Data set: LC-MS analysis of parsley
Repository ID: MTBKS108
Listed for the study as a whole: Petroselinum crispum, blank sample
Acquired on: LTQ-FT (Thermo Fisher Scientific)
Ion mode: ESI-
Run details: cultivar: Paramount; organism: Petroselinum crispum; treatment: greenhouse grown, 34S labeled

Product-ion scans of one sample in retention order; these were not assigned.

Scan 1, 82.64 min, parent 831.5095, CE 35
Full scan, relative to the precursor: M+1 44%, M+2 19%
813.470:3 785.311:4 771.589:54 770.521:54 746.940:4 743.413:4 593.574:3 581.417:3 575.383:23 571.436:34 553.392:100 413.336:11 391.305:35 297.110:13 277.308:21 241.099:19

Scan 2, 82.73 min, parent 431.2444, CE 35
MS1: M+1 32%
413.302:4 285.282:8 269.211:4 162.967:4 144.943:100

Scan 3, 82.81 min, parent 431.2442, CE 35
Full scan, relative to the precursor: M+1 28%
285.264:7 163.070:4 144.991:100

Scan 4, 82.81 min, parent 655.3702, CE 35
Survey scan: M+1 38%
423.232:100 405.260:24 249.227:9 187.150:5

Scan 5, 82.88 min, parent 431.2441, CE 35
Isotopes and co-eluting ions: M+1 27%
413.338:3 285.286:7 163.033:4 144.952:100

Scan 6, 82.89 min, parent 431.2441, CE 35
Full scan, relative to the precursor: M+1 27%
285.242:6 163.074:3 146.068:8 144.966:100

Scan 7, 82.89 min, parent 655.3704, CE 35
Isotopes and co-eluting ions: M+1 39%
423.268:100 405.301:24 187.130:5

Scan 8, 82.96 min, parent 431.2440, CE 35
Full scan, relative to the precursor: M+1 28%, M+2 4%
285.311:6 163.003:3 145.992:6 144.992:100

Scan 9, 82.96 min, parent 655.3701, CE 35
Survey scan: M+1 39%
423.319:100 405.278:22 261.179:3 249.213:8 187.045:5

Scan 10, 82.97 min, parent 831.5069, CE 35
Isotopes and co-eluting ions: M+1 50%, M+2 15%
785.549:5 771.550:49 770.345:75 575.281:35 571.307:22 553.384:100 413.279:8 391.250:47 315.149:5 297.028:9 277.297:18 255.265:49 241.033:14

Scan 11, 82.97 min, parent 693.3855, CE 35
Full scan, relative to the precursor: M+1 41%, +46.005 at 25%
675.370:21 633.253:3 461.284:100 443.291:49 439.414:4 415.190:4 413.333:4 279.327:4 277.160:4 253.179:5 249.114:15 225.112:59 207.071:8

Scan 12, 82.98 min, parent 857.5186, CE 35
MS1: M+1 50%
753.230:3 595.344:23 577.375:100 415.273:51 296.987:15 279.120:88 259.168:3 241.135:8

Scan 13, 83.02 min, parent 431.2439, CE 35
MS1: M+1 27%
285.235:6 163.061:4 145.979:5 144.987:100

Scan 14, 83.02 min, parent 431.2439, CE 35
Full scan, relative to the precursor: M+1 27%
286.346:8 285.255:4 162.965:5 147.086:9 145.992:55 145.013:100

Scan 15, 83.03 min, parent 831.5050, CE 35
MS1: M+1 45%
812.606:4 785.721:3 771.478:47 770.419:91 769.812:5 685.666:4 575.424:28 571.372:29 553.321:100 413.144:14 391.154:57 297.091:16 279.254:4 277.154:23 255.310:60 241.029:14

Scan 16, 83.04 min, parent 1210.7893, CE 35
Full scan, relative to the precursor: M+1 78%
1145.323:64 1129.816:100 1115.946:34 764.476:80 727.869:30 431.233:12

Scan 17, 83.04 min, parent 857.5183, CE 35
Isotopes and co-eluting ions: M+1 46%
839.313:7 811.478:3 595.348:26 579.150:10 577.319:100 415.208:42 297.017:17 280.270:4 279.311:74 241.135:6

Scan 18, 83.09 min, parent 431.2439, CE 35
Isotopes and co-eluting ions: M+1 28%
414.409:4 286.326:5 285.296:5 163.039:4 147.145:9 146.002:52 144.994:100

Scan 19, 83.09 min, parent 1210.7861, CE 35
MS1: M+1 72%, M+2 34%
1151.345:14 1082.866:49 1066.955:16 1000.432:16 764.732:30 431.463:100

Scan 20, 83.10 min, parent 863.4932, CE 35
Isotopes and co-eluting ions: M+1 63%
845.583:38 843.087:68 831.675:58 819.828:34 817.650:75 783.211:17 733.232:21 662.313:41 656.619:30 607.328:21 583.550:100 557.232:16 553.348:19 439.155:32 425.476:13 322.204:13 321.184:49 293.283:14 291.124:23

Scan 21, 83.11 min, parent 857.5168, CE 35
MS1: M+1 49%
839.313:4 813.528:3 595.313:17 579.638:3 577.270:100 575.275:5 425.436:3 415.252:50 297.167:5 241.085:8

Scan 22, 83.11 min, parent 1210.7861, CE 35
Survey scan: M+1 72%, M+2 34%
1152.671:23 1065.506:58 979.503:96 925.644:83 764.744:100 720.632:39

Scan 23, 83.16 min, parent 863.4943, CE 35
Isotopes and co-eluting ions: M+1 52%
843.094:67 819.768:28 819.117:85 817.794:100 815.687:32 814.911:26 804.556:87 792.948:23 785.335:8 775.365:41 774.492:13 773.199:24 753.096:9 697.385:17 669.535:18 606.285:35 584.162:15 583.085:50 577.391:17 563.307:20 553.710:45 475.302:30 459.431:18 453.270:23 353.166:19 343.289:33 336.961:23 253.128:22

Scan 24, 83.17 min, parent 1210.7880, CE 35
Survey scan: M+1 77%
1192.299:22 764.556:12 540.411:21 445.222:17 431.266:100

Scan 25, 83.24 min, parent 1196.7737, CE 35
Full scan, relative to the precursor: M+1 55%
1028.875:38 1007.955:46 1002.060:100 933.321:57 764.231:94 465.009:53 366.701:39

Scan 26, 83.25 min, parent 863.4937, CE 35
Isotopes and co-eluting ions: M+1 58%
845.500:100 843.204:11 841.136:41 827.484:18 817.386:40 816.551:17 803.821:11 797.094:27 759.302:27 728.338:13 719.078:18 717.598:46 707.482:84 685.555:64 683.409:24 635.562:23 632.358:27 621.743:43 607.484:28 551.256:19 533.149:58 529.270:21 493.854:15 445.359:22 443.298:33 421.258:14 322.269:16 297.125:16 285.087:16

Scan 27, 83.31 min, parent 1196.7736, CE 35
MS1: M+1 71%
1111.073:100 1065.942:64 1044.446:51 1020.495:50

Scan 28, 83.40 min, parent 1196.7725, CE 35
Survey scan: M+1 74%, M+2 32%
1136.430:100

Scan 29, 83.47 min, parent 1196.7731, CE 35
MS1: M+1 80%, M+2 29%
1179.383:38 1153.529:48 1135.613:100 862.884:90 799.696:28 780.380:86 564.590:42

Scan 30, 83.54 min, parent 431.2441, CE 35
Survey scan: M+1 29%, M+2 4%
285.265:7 162.977:4 146.046:15 144.969:100

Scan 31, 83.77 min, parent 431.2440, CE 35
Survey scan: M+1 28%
413.310:4 285.344:8 162.932:5 145.013:100

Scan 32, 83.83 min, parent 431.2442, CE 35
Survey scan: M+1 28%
285.293:7 163.094:5 144.981:100

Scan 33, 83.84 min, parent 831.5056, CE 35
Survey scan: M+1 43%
771.429:35 770.466:80 593.405:4 575.361:20 571.459:19 553.336:100 413.269:9 391.347:55 297.045:10 241.090:19

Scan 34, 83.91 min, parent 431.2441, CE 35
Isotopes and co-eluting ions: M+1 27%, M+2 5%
285.237:7 163.018:4 144.966:100

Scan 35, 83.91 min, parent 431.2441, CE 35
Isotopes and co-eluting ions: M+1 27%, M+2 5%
285.233:5 162.985:4 146.037:8 144.995:100

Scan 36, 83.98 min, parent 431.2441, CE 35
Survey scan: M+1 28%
285.312:6 162.970:4 146.082:9 144.964:100

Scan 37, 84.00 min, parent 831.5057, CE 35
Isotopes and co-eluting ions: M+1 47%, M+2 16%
771.563:26 770.477:100 575.275:21 571.419:17 553.366:78 413.301:5 391.256:42 297.042:10 255.286:41 241.015:11

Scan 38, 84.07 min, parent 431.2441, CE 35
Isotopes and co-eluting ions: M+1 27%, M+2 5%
285.193:8 162.989:4 146.035:9 144.958:100

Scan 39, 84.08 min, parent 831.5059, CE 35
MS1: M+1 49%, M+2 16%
771.480:33 770.448:100 575.361:30 571.373:22 553.306:86 413.173:9 391.294:59 297.055:13 277.313:30 241.077:17

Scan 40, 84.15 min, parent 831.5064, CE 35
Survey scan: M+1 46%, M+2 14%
814.657:6 797.209:5 788.192:3 786.282:5 772.561:36 771.357:11 593.359:4 576.345:17 575.329:12 572.432:13 571.245:16 554.406:64 553.282:100 498.369:4 413.354:7 392.396:22 391.254:51 298.096:3 297.055:17 278.272:12 277.281:26 255.268:56 242.022:7 241.046:19
